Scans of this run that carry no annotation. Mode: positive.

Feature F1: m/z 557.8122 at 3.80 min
major (over 40%): 217.1369, 245.1305. moderate (10 to 40%): 211.1489, 218.1356, 219.1342, 229.1564, 230.1578, 245.0767, 344.1851, 486.2885.

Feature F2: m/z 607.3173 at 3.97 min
major (over 40%): 244.1290. moderate (10 to 40%): 84.0826, 86.0956, 129.1032, 147.0779, 201.1218, 215.1367, 217.0779, 245.1335, 299.2025.

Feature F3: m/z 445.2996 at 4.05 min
major (over 40%): 173.1296. moderate (10 to 40%): 86.0955, 120.0821, 128.1052, 149.1060, 159.0960, 201.1236, 214.1190, 245.1851, 314.1703.

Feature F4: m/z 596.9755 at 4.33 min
major (over 40%): 554.2466. moderate (10 to 40%): 130.0657, 237.1231, 265.1203, 462.2587, 538.2873, 555.2482, 557.2463, 558.2578, 572.2523.

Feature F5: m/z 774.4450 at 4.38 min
major (over 40%): 480.2763, 481.2841, 516.2957. moderate (10 to 40%): 120.0791, 462.2683, 463.2685, 482.2835, 498.2838, 499.2796, 517.3054.

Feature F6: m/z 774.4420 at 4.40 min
major (over 40%): 480.2783, 481.2807. moderate (10 to 40%): 159.0912, 255.0661, 462.2677, 464.2652, 498.2867, 516.2994, 517.3038, 538.2761.

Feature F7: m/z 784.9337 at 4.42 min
major (over 40%): 480.2786, 481.2783, 502.2531, 538.2798. moderate (10 to 40%): 281.1258, 462.2679, 498.2870, 539.2862, 649.8420, 783.4257.

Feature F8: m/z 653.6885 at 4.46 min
major (over 40%): 187.1424, 215.1385, 245.1228, 260.1952, 486.2896. moderate (10 to 40%): 104.0527, 263.1386, 459.7402, 570.2176, 599.3721.

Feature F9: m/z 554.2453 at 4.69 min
major (over 40%): 554.2441. moderate (10 to 40%): 120.0814, 129.1026, 217.0954, 245.1949, 427.2459, 484.2491, 536.2242, 537.2362, 552.2307.

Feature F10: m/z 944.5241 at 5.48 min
major (over 40%): 141.0201, 423.3593, 441.3751. moderate (10 to 40%): 147.0641, 215.1751, 219.1791, 405.3553, 424.3649, 442.3773, 599.3922.

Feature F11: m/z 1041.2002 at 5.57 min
major (over 40%): 632.4117, 632.9122, 817.5776, 836.5481, 855.5365. moderate (10 to 40%): 355.2602, 373.2693, 818.5869, 837.0609, 856.5339.

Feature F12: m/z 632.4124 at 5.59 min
major (over 40%): 355.2627, 373.2762. moderate (10 to 40%): 355.2995, 356.2660, 431.2794, 447.2425, 465.2537. minor (up to 10%): 273.1807, 374.2864, 410.7525.

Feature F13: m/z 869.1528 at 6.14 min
major (over 40%): 453.1681. moderate (10 to 40%): 203.1025, 437.1952, 453.2344, 454.1727. minor (up to 10%): 86.0950, 314.7203, 387.2863, 434.9226, 535.9156.

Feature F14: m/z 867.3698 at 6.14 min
major (over 40%): 453.1660. moderate (10 to 40%): 203.1043, 401.2027, 454.1698, 455.1654, 456.1830, 612.9540. minor (up to 10%): 438.1927, 468.2634, 719.9143.

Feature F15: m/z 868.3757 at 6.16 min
major (over 40%): 453.1678. moderate (10 to 40%): 203.1021, 437.1886, 454.1674. minor (up to 10%): 243.1478, 332.1458, 360.2807, 382.2950, 433.3692, 455.1675.

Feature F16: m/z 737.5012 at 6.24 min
major (over 40%): 437.1957, 737.5059. moderate (10 to 40%): 211.1358, 218.1514, 235.1010, 372.2225, 375.2084, 419.1782, 438.1955, 683.3239.

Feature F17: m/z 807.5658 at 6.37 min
major (over 40%): 415.2812. moderate (10 to 40%): 416.2839, 433.2932. minor (up to 10%): 417.2869, 434.2969.

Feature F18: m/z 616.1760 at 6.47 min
major (over 40%): 616.1778. moderate (10 to 40%): 180.0777, 243.0704, 295.1554, 475.7996, 495.6800, 557.1638, 558.1647, 597.4667, 614.1886.

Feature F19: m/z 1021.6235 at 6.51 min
major (over 40%): 184.0746, 520.3403. moderate (10 to 40%): 521.3427, 542.3228. minor (up to 10%): 361.2680, 502.3258, 504.3005, 522.3488, 543.3322, 544.3476.

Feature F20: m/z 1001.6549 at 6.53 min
major (over 40%): 184.0723, 520.3411, 521.3448. moderate (10 to 40%): 385.2740, 482.3193, 504.2948, 526.2915, 542.3122, 543.3198, 1001.6512.

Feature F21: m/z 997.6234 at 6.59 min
major (over 40%): 520.3391. moderate (10 to 40%): 184.0731, 521.3423. minor (up to 10%): 104.1055, 522.3420, 542.3216.

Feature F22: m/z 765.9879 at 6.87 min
major (over 40%): 104.1070, 518.3227. moderate (10 to 40%): 301.9112, 459.2467, 496.3390, 499.2847, 519.3274, 520.3262, 522.3523, 641.4280.

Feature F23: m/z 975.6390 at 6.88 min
major (over 40%): 496.3395, 497.3427. moderate (10 to 40%): 104.1073, 184.0746, 498.3465, 518.3223, 519.3264, 523.3577. minor (up to 10%): 482.3566, 544.3375.

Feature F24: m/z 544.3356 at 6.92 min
major (over 40%): 184.0727. moderate (10 to 40%): 83.0892, 104.1082, 146.9810, 235.0971, 339.2892, 361.2844, 483.2463, 485.2651, 486.2686.

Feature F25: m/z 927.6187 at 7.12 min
major (over 40%): 464.3128. moderate (10 to 40%): 465.3134, 532.3254. minor (up to 10%): 104.1093, 311.3110, 446.3073, 468.3708, 471.3483, 473.2476, 533.3362.

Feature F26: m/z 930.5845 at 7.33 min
major (over 40%): 341.3031. moderate (10 to 40%): 104.1110, 184.0689, 342.3057, 464.3037, 482.3180, 483.3239, 518.3268, 546.3463, 928.1572.

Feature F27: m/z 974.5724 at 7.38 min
major (over 40%): 184.0685, 341.3087, 421.2729, 524.3728, 526.3125. moderate (10 to 40%): 342.3089, 354.3025, 422.2733, 508.3045, 509.3017.

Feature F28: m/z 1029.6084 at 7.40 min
major (over 40%): 504.3028, 548.2938. moderate (10 to 40%): 184.0742, 482.3234, 505.3116, 524.3586, 526.4133, 546.3505, 548.3568, 549.3061.

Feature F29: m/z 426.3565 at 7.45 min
major (over 40%): 324.3247. moderate (10 to 40%): 85.0275, 144.1007, 325.3275, 426.3561. minor (up to 10%): 151.1444, 163.1507, 220.1724, 243.2126, 331.8926.

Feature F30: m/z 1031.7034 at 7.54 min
major (over 40%): 524.3709, 546.3511. moderate (10 to 40%): 104.1058, 525.3738, 526.3712, 547.3551. minor (up to 10%): 120.0792, 169.0303, 528.4914, 603.1948.

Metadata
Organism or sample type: Mus musculus
MS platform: maXis
Sample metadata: material: duodenum tissue; genotype: specific pathogen free; method: C18 reverse phase, ESI positive, maXis impact HD; extract: methanol-water (7:3)
Data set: GF vs. SPF Mouse Duodenum
Repository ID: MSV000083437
